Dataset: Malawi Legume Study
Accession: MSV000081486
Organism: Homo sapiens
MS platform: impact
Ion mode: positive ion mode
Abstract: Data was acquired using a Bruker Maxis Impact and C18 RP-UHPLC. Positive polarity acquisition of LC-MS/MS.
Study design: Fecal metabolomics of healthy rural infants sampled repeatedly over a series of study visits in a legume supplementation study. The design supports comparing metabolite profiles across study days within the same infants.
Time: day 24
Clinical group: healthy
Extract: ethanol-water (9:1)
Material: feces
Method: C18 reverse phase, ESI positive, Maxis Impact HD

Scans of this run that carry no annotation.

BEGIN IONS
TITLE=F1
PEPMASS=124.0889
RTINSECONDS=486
124.088 100
83.059 9
115.964 5
101.945 2
116.961 2
END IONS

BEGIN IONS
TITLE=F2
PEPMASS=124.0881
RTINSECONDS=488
124.087 100
123.094 11
123.972 4
END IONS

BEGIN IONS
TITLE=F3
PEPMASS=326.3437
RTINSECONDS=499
326.346 100
266.289 12
284.293 12
225.119 11
95.015 10
170.154 8
285.279 7
285.811 7
116.971 7
233.895 7
280.901 7
185.887 6
304.897 6
251.910 6
109.959 6
236.915 5
END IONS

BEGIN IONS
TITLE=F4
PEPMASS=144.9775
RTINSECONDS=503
121.967 100
144.981 30
131.960 11
87.020 4
96.939 3
103.961 3
END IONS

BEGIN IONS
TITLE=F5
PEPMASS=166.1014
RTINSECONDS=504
166.099 100
124.085 32
126.078 10
120.078 10
125.988 8
150.069 7
121.077 6
125.057 6
83.060 5
148.085 5
149.067 5
139.098 4
END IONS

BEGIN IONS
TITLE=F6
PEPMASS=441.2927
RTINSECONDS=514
315.160 100
169.087 97
277.061 97
182.956 83
282.842 80
439.277 80
80.948 77
291.869 77
325.790 77
385.230 77
336.328 73
358.170 73
240.895 70
381.330 67
438.498 67
284.807 63
367.339 63
439.106 63
439.179 63
285.810 60
319.774 60
346.796 57
399.231 53
END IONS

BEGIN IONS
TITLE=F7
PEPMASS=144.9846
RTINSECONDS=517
121.966 100
131.964 15
85.039 8
117.978 3
103.071 2
104.044 2
END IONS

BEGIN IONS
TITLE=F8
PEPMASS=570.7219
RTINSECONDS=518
570.724 100
568.567 26
300.289 8
298.225 5
159.114 5
204.933 5
400.733 5
532.207 5
484.704 5
200.961 5
149.113 4
208.910 4
545.870 4
567.876 4
568.780 4
402.973 4
444.167 4
256.168 4
256.922 4
223.037 3
313.211 3
402.727 3
567.418 3
184.894 3
265.282 3
273.190 3
163.000 3
311.294 3
END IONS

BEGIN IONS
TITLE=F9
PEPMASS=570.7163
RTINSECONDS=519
570.722 100
568.560 22
568.595 12
184.892 8
300.305 8
568.520 8
303.297 7
346.795 6
547.076 6
326.878 6
190.901 6
545.217 6
155.014 6
175.133 6
217.048 6
231.068 6
203.061 5
354.971 5
117.090 5
300.278 5
313.197 5
140.065 5
222.974 5
211.003 5
252.875 4
262.803 4
325.802 4
421.337 4
END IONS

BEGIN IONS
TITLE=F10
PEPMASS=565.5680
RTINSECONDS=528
310.314 100
282.284 67
565.563 55
283.284 46
299.305 23
311.307 21
281.299 17
309.326 16
226.949 13
563.383 13
327.333 10
312.283 10
327.868 10
562.581 9
562.320 9
266.202 8
294.317 8
310.279 8
352.806 8
487.355 8
300.303 7
343.223 7
158.968 7
167.104 7
265.270 7
284.809 7
328.306 7
270.281 7
END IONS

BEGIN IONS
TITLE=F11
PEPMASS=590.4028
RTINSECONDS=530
587.551 100
590.402 66
588.549 43
264.269 38
236.239 21
576.572 16
190.900 9
252.268 7
81.069 6
587.469 6
207.133 5
264.242 5
587.303 5
254.252 4
313.198 4
588.391 4
82.941 4
158.966 4
184.887 4
117.089 4
587.396 4
284.803 4
273.194 4
265.283 4
573.541 4
521.960 3
409.863 3
216.933 3
END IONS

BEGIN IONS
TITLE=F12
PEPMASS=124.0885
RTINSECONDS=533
124.087 100
83.059 4
116.969 1
97.078 1
END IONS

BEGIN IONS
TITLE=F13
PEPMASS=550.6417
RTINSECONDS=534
298.350 100
547.306 39
184.888 31
101.072 25
263.248 25
469.330 24
283.820 20
249.260 19
291.175 18
382.973 18
548.508 18
369.819 17
90.978 16
82.944 16
168.897 16
378.824 16
486.991 15
546.586 14
226.946 14
350.210 14
479.367 14
210.032 13
297.342 13
315.009 13
345.250 13
491.264 13
413.993 12
547.461 12
END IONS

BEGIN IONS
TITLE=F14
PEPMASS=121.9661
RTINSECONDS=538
121.965 100
122.063 11
END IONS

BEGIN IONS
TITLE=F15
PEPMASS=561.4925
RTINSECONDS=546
561.488 100
559.514 33
282.281 31
226.950 26
310.309 25
262.256 23
559.382 13
158.966 12
542.504 11
155.114 11
446.701 11
457.291 10
294.275 10
263.259 9
343.896 8
299.316 7
185.158 7
191.888 7
444.721 7
493.148 7
557.353 7
559.867 7
281.298 7
422.400 6
90.974 6
119.080 6
132.037 6
411.004 6
END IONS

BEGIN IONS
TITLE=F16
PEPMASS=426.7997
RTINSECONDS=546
165.091 100
90.978 32
233.153 18
149.099 14
176.085 13
191.108 12
163.111 12
177.091 11
190.977 9
191.140 8
184.892 8
261.185 7
175.114 7
190.900 7
296.126 7
166.094 7
137.097 6
186.109 6
189.116 6
219.145 6
244.857 6
189.097 5
310.835 5
324.119 5
205.130 5
411.390 5
425.251 5
183.046 5
END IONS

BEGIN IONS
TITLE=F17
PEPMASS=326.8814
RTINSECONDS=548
90.977 100
158.965 61
190.904 16
279.905 11
310.865 8
302.976 6
208.916 6
261.897 6
284.813 6
263.905 6
155.063 6
282.894 6
263.882 5
160.982 5
192.878 5
227.039 5
206.093 4
240.985 4
141.014 4
209.105 4
255.122 4
302.829 4
188.907 4
256.939 4
258.915 3
245.884 3
256.884 3
280.916 3
END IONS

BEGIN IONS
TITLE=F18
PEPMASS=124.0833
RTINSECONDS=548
83.058 100
84.044 47
82.065 40
116.974 33
END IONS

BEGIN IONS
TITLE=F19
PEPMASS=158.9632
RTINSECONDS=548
90.976 100
135.969 11
98.073 8
144.082 6
END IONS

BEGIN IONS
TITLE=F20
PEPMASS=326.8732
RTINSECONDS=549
90.976 100
158.966 70
279.905 23
302.135 15
282.281 14
208.904 11
325.280 9
168.129 9
181.073 8
140.150 8
286.807 8
291.181 8
230.867 7
188.911 6
167.101 6
284.033 6
286.989 6
221.870 6
278.857 6
190.895 6
284.813 6
81.069 5
213.886 5
285.806 5
203.899 5
233.906 5
243.885 5
158.940 5
END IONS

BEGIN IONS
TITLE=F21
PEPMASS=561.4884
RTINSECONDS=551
561.486 100
559.517 17
226.953 12
282.283 10
559.388 7
310.311 7
90.974 7
559.590 6
309.341 5
559.865 5
344.758 4
334.131 4
515.327 4
80.945 4
184.890 4
190.902 4
333.278 3
159.960 3
251.197 3
337.111 3
520.977 3
559.449 3
170.033 3
347.854 2
427.180 2
545.005 2
284.813 2
544.804 2
END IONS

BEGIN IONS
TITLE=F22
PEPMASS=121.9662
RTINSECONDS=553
121.966 100
122.074 28
122.094 7
END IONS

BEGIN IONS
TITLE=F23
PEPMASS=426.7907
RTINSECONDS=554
90.975 100
165.092 27
233.152 12
227.968 10
177.090 10
190.903 10
315.691 10
303.242 9
226.954 8
204.112 7
310.935 7
371.151 7
85.101 7
184.873 7
360.783 7
175.078 7
257.071 7
425.175 7
380.389 6
80.947 6
191.106 6
195.063 6
204.937 6
233.024 6
159.115 6
242.287 6
257.101 6
286.122 6
END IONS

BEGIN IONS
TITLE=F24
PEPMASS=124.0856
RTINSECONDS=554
124.088 100
83.058 2
84.044 1
107.043 1
108.063 1
END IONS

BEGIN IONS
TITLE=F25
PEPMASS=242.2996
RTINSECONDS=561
184.892 100
85.101 87
133.974 29
125.976 27
END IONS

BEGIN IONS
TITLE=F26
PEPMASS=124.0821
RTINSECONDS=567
83.060 100
84.077 34
84.043 33
107.062 23
122.083 21
END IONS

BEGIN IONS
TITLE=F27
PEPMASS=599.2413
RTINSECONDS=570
162.908 100
184.891 69
146.913 52
148.909 37
599.236 34
232.911 31
230.921 26
90.969 21
454.941 19
531.244 19
115.967 18
250.152 18
597.273 18
178.894 17
216.099 17
233.909 17
524.284 17
175.152 16
363.155 16
597.229 16
596.589 15
87.044 14
215.165 14
226.953 14
596.402 13
219.174 13
537.007 13
375.337 12
END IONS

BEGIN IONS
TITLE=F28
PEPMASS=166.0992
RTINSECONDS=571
124.087 100
166.099 89
125.089 18
138.101 10
151.018 8
121.977 8
150.058 7
82.023 6
133.972 5
148.088 5
124.890 4
END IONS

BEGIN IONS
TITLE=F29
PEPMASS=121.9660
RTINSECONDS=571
121.966 100
83.059 9
END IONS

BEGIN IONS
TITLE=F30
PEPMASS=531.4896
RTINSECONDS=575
531.489 100
226.954 30
158.966 10
90.975 5
529.548 3
343.156 3
227.949 2
466.979 2
501.372 2
529.420 2
134.997 2
248.255 2
264.263 2
462.867 2
166.080 2
303.169 2
107.967 2
159.972 2
294.936 2
244.841 2
513.492 2
529.253 2
149.138 1
397.177 1
420.789 1
297.109 1
418.409 1
465.241 1
END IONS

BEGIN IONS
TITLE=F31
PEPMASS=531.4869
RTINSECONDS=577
531.488 100
226.954 66
90.976 16
158.965 10
184.894 6
226.917 4
529.371 3
192.926 3
91.983 3
294.942 3
329.181 3
465.982 3
505.772 3
230.989 2
392.895 2
253.146 2
226.040 2
313.330 2
319.314 2
375.170 2
528.279 2
529.537 2
362.925 2
159.967 2
367.139 2
140.062 2
395.013 2
135.116 2
END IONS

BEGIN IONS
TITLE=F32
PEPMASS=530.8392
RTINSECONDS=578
226.951 100
158.967 22
90.978 20
200.952 7
226.917 6
482.948 5
528.947 4
530.844 4
334.337 4
497.821 4
466.148 4
426.789 4
132.990 3
163.115 3
460.378 3
471.323 3
486.880 3
165.041 3
360.947 3
462.892 3
271.039 3
484.861 3
278.136 3
327.888 3
384.945 3
420.967 3
446.972 3
460.989 3
END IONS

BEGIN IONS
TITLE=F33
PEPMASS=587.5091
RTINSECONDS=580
587.503 100
331.262 16
584.494 10
80.947 6
245.225 6
352.893 6
158.964 6
420.885 6
111.076 6
177.122 6
216.923 5
428.983 5
584.064 5
292.968 5
494.912 5
166.952 5
449.064 5
150.117 4
266.846 4
349.150 4
292.903 4
90.977 4
295.307 4
331.323 4
353.315 4
463.388 4
520.988 4
82.939 4
END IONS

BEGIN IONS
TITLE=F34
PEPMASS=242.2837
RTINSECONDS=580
242.287 100
158.961 10
90.975 6
174.015 3
228.896 3
203.111 3
85.105 3
174.981 2
218.955 2
END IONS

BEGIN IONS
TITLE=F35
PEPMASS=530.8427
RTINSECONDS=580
226.954 100
158.965 45
90.975 20
169.030 8
190.908 7
226.823 7
284.828 7
484.884 6
87.053 6
226.909 6
404.982 6
170.037 5
364.941 5
263.962 5
317.266 5
364.992 5
464.973 5
273.264 4
365.019 4
396.993 4
463.390 4
483.302 4
132.993 4
256.906 4
227.958 4
294.944 4
326.995 4
192.904 4
END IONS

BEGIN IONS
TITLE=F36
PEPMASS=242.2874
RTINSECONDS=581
242.287 100
97.100 8
203.098 7
199.224 7
207.081 6
178.958 5
184.885 5
184.090 4
END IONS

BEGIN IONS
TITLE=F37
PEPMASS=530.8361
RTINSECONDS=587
226.953 100
158.966 27
90.973 12
362.929 10
235.972 8
416.938 6
221.001 6
527.519 6
134.112 6
208.972 5
228.955 5
140.066 5
145.121 5
296.867 5
393.992 5
397.278 5
514.458 5
470.374 5
492.973 5
158.917 5
217.046 5
251.099 5
243.949 5
267.208 5
294.929 5
383.766 5
503.266 5
233.176 4
END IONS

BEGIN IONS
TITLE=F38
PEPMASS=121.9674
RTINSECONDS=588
121.966 100
81.056 6
END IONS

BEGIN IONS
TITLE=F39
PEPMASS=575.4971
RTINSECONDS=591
575.505 100
336.930 22
573.488 15
573.357 13
573.616 13
573.403 12
567.616 11
443.142 10
282.276 10
408.948 9
573.907 9
303.982 9
109.075 8
184.889 8
333.017 8
369.103 8
200.955 8
278.183 8
528.881 8
573.232 8
201.158 7
252.880 7
258.105 7
443.964 7
571.152 7
290.964 6
322.205 6
347.282 6
END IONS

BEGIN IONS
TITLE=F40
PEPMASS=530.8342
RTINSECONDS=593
226.953 100
158.965 26
90.975 9
227.965 5
467.384 4
465.982 4
326.896 4
444.966 3
294.950 3
362.985 3
381.037 3
413.961 3
529.022 3
461.156 3
134.994 3
216.921 3
365.128 3
367.069 3
395.167 3
394.883 2
228.954 2
236.996 2
362.828 2
397.248 2
176.993 2
200.954 2
259.918 2
401.400 2
END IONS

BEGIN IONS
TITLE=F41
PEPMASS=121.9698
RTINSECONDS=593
121.967 100
80.939 9
98.950 7
END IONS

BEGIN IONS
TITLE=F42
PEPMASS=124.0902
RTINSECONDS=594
124.087 100
83.061 3
107.058 1
82.062 1
END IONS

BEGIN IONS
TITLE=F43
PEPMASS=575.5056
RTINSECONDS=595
575.503 100
200.950 18
573.500 15
99.106 14
573.296 12
195.974 11
179.918 10
436.993 10
347.924 10
545.280 10
573.346 9
496.004 8
573.615 8
207.043 8
389.178 8
371.036 8
195.072 7
337.201 7
336.924 7
373.158 7
490.951 7
572.605 7
573.418 7
534.890 6
550.775 6
573.230 6
82.945 6
201.954 6
END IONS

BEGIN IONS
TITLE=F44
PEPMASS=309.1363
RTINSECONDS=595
309.134 100
191.027 11
174.999 10
203.101 9
80.928 9
307.160 8
191.005 6
END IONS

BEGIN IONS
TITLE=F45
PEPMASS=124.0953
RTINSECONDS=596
104.086 100
106.067 92
83.058 47
END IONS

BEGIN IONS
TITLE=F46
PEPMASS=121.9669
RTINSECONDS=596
121.966 100
103.953 5
80.935 4
83.057 3
END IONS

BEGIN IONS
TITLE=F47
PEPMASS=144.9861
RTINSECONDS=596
121.966 100
144.983 31
131.963 14
123.965 7
121.945 5
122.968 4
103.953 1
121.890 1
END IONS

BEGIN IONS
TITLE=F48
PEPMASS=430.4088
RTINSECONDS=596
226.953 100
158.963 33
430.407 33
90.976 17
78.064 6
208.915 5
255.124 5
386.981 5
362.930 5
165.093 5
329.094 5
227.966 5
296.867 5
90.958 5
149.133 5
319.049 5
428.477 5
228.955 4
127.145 4
299.143 4
227.899 4
148.124 4
225.001 4
428.262 4
140.108 3
295.944 3
172.122 3
382.980 3
END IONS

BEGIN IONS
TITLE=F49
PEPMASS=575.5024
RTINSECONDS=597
575.508 100
200.954 35
80.945 17
573.360 16
573.619 13
243.951 11
320.905 11
159.006 10
174.945 10
411.339 10
420.920 9
572.982 9
306.020 9
442.874 8
487.437 8
573.430 8
441.962 8
526.883 8
535.927 8
441.186 7
572.556 7
184.890 7
226.952 7
338.020 7
345.242 7
369.010 7
488.934 7
181.081 7
END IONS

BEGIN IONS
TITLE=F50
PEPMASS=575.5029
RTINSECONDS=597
575.504 100
200.952 24
573.432 14
573.497 12
268.998 9
573.579 9
158.951 8
573.361 7
276.944 7
322.918 7
560.540 7
264.133 7
572.365 7
106.062 6
227.088 6
90.964 6
504.478 6
573.020 6
348.297 5
352.019 5
238.905 5
226.940 5
307.312 5
560.588 5
572.538 5
102.064 5
189.054 5
232.964 5
END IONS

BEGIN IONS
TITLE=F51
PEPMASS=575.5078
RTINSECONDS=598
575.503 100
200.955 10
573.374 10
573.489 9
270.935 8
336.922 8
226.955 6
391.924 6
202.996 5
270.979 5
277.081 5
368.998 5
564.913 5
340.028 4
158.966 4
573.276 4
349.871 4
485.314 4
494.245 4
211.084 3
233.024 3
341.861 3
438.977 3
439.192 3
302.974 3
324.964 3
443.130 3
507.340 3
END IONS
